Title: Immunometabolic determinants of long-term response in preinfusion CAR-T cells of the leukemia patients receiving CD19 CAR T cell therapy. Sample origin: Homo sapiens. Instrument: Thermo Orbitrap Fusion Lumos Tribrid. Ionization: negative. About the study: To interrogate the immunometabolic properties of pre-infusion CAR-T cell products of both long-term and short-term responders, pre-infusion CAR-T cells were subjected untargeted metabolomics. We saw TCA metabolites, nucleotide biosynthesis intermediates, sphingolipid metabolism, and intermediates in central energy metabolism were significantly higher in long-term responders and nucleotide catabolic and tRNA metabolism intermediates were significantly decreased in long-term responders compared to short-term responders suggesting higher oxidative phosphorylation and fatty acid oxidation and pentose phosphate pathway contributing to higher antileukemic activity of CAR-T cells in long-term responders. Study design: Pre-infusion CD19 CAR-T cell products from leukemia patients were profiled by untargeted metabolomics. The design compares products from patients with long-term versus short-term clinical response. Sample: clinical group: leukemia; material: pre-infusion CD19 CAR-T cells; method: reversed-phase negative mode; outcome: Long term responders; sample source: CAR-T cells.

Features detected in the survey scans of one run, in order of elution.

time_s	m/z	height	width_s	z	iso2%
540	617.025	8.8e4	22	-	-
540	725.045	7.9e4	30	-	-
540	269.004	6.9e4	18	-	-
540	486.983	6.5e4	8	-	-
541	661.033	1.0e5	12	-	-
541	591.008	7.2e4	12	-	-
541	202.138	7.2e4	4	-	-
541	569.005	6.6e4	9	-	-
541	253.010	5.5e4	7	-	-
541	649.033	5.2e4	3	-	-
541	202.129	9.7e4	9	-	-
541	615.009	7.9e4	13	-	-
541	307.019	6.8e4	7	-	-
541	623.036	6.5e4	6	-	-
541	378.984	6.1e4	12	-	-
541	126.905	6.0e4	17	-	-
541	414.984	5.6e4	5	-	-
542	201.999	1.9e5	11	-	-
542	589.012	7.0e4	20	-	-
543	341.270	6.5e4	2	-	-
543	693.038	6.8e4	5	-	-
544	242.988	6.7e4	16	-	-
544	597.057	6.2e4	8	-	-
544	521.044	5.7e4	4	-	-
544	450.984	5.0e4	5	-	-
545	201.073	1.5e5	7	-	-
545	627.029	6.8e4	9	-	-
545	489.037	6.5e4	26	-	-
546	429.037	5.8e4	61	-	-
546	635.015	5.7e4	4	-	-
546	161.046	5.6e4	8	-	-
546	369.036	5.3e4	6	-	-
546	409.030	5.3e4	6	-	-
546	465.036	5.0e4	6	-	-
546	201.681	2.5e5	2	-	-
546	202.109	2.1e5	8	-	-
546	194.925	7.0e4	32	-	-
546	192.990	6.8e4	16	-	-
546	258.982	6.5e4	7	-	-
546	523.041	6.4e4	26	-	-
546	509.043	5.7e4	6	-	-
546	385.030	5.2e4	7	-	-
547	503.034	5.7e4	8	-	-
547	421.030	5.1e4	11	-	-
547	607.022	6.6e4	20	-	-
547	307.019	5.6e4	39	-	-
548	575.055	6.7e4	10	-	-
550	178.292	3.7e5	3	-	-
550	201.352	3.2e5	2	-	-
550	202.809	3.2e5	2	-	-
550	202.125	1.3e5	12	-	-
550	528.311	1.1e5	3	-	-
550	711.028	8.3e4	7	-	-
550	569.004	7.5e4	4	-	-
550	330.983	6.5e4	17	-	-
550	416.982	6.2e4	4	-	-
550	483.027	6.8e4	30	-	-
550	461.044	6.1e4	7	-	-
550	729.055	5.1e4	9	-	-
551	826.562	3.7e5	4	-	-
551	830.592	3.6e5	5	1	29
551	202.047	2.5e5	5	-	-
551	202.112	2.1e5	8	-	-
551	202.029	1.7e5	6	-	-
551	766.540	1.1e5	10	-	-
551	248.997	9.0e4	9	-	-
551	693.038	8.8e4	6	-	-
551	419.033	8.4e4	19	-	-
551	856.607	8.0e4	7	-	-
551	750.544	7.8e4	8	-	-
551	683.034	7.6e4	30	-	-
551	747.566	7.2e4	9	-	-
551	647.053	7.1e4	4	-	-
551	292.986	7.0e4	40	-	-
551	572.998	6.9e4	10	-	-
551	764.525	6.9e4	20	-	-
551	208.984	6.7e4	60	-	-
551	679.059	6.7e4	11	-	-
551	504.993	6.4e4	12	-	-
551	553.032	6.3e4	7	-	-
551	417.037	6.1e4	15	-	-
551	486.984	6.1e4	37	-	-
551	244.985	6.0e4	58	-	-
551	171.008	5.9e4	66	-	-
551	164.997	5.7e4	10	-	-
551	392.981	5.6e4	16	-	-
551	142.993	5.6e4	19	-	-
551	441.037	5.4e4	7	-	-
551	254.987	5.3e4	32	-	-
551	202.052	3.2e5	6	-	-
551	808.285	1.2e5	4	-	-
551	201.073	8.8e4	4	-	-
551	768.556	7.6e4	3	-	-
551	605.005	7.3e4	10	-	-
551	571.003	7.2e4	16	-	-
551	744.555	7.2e4	13	-	-
551	595.002	6.0e4	16	-	-
551	505.031	5.8e4	13	-	-
551	460.987	5.3e4	22	-	-
552	597.057	6.2e4	21	-	-
553	747.046	7.6e4	7	-	-
553	850.561	7.6e4	6	-	-
553	609.018	7.3e4	15	-	-
553	525.056	7.2e4	5	-	-
553	319.020	6.0e4	64	-	-
553	202.115	1.3e5	4	-	-
554	808.313	1.9e5	17	-	-
554	202.039	1.4e5	8	-	-
554	299.260	7.5e4	6	-	-
554	201.909	7.4e4	5	-	-
554	230.988	6.2e4	29	-	-
555	201.681	3.2e5	7	-	-
555	372.144	2.9e5	35	-	-
555	173.926	1.2e5	96	-	-
555	129.937	9.9e4	23	-	-
555	202.251	8.8e4	4	-	-
557	746.515	6.3e4	15	-	-
557	351.186	5.9e4	12	-	-
558	331.021	5.6e4	12	-	-
559	595.022	7.7e4	6	-	-
559	701.024	6.6e4	5	-	-
559	665.044	5.7e4	13	-	-
559	697.047	5.3e4	4	-	-
560	478.295	6.2e4	2	-	-
560	540.993	5.3e4	12	-	-
561	264.161	2.9e5	11	-	-
561	202.156	6.5e4	4	-	-
561	330.983	6.1e4	47	-	-
561	234.984	5.3e4	4	-	-
561	202.074	5.0e4	8	-	-
562	249.150	7.6e4	2	-	-
562	421.030	5.4e4	21	-	-
563	201.685	3.8e5	4	-	-
563	202.042	1.9e5	5	-	-
563	342.983	9.4e4	31	-	-
563	433.029	6.9e4	45	-	-
563	637.011	6.3e4	7	-	-
563	258.982	5.7e4	12	-	-
563	555.029	5.7e4	8	-	-
563	202.992	5.7e4	6	-	-
564	202.049	1.5e5	6	-	-
566	201.687	2.4e5	5	-	-
566	201.681	2.1e5	7	-	-
566	808.286	1.2e5	7	-	-
566	477.037	5.5e4	22	-	-
566	595.022	5.2e4	19	-	-
567	625.051	5.1e4	9	-	-
568	202.039	2.3e5	3	-	-
568	202.809	1.6e5	7	-	-
568	199.025	6.3e4	3	-	-
568	679.023	5.1e4	11	-	-
569	198.984	5.2e4	45	-	-
570	230.989	5.1e4	9	-	-
571	746.515	5.6e4	8	-	-
573	202.472	2.2e5	8	-	-
573	202.126	1.0e5	7	-	-
573	202.133	6.1e4	5	-	-
573	184.917	5.1e4	34	-	-
574	182.985	6.9e4	8	-	-
576	202.475	3.6e5	2	-	-
576	202.052	2.5e5	3	-	-
576	202.037	1.7e5	8	-	-
576	202.119	7.7e4	4	-	-
576	224.998	6.0e4	37	-	-
576	607.022	5.9e4	13	-	-
576	390.984	5.6e4	7	-	-
576	210.983	5.6e4	30	-	-
576	577.032	5.3e4	10	-	-
576	665.043	5.3e4	6	-	-
576	320.980	5.1e4	10	-	-
577	202.074	5.0e4	13	-	-
578	715.040	5.3e4	15	-	-
579	202.048	1.8e5	10	-	-
579	205.009	8.8e4	66	-	-
579	647.016	6.1e4	13	-	-
579	343.020	5.9e4	39	-	-
579	669.018	5.9e4	6	-	-
579	725.044	5.3e4	9	-	-
579	547.002	5.2e4	7	-	-
579	625.051	5.2e4	4	-	-
580	229.998	5.9e4	33	-	-
580	679.023	5.3e4	4	-	-
580	605.006	5.0e4	13	-	-
580	258.982	5.7e4	37	-	-
581	202.103	3.5e5	2	-	-
581	808.286	1.3e5	10	-	-
581	202.115	1.3e5	8	-	-
581	201.073	7.5e4	9	-	-
581	255.027	6.8e4	85	-	-
581	201.000	6.1e4	48	-	-
581	219.006	5.9e4	13	-	-
581	519.009	5.7e4	6	-	-
581	196.986	5.2e4	12	-	-
581	132.992	8.6e4	59	-	-
582	351.120	1.1e5	2	-	-
583	183.992	1.8e5	108	-	-
583	248.961	1.3e5	5	-	-
583	325.185	6.9e4	6	-	-
583	647.052	6.5e4	3	-	-
583	711.027	5.4e4	5	-	-
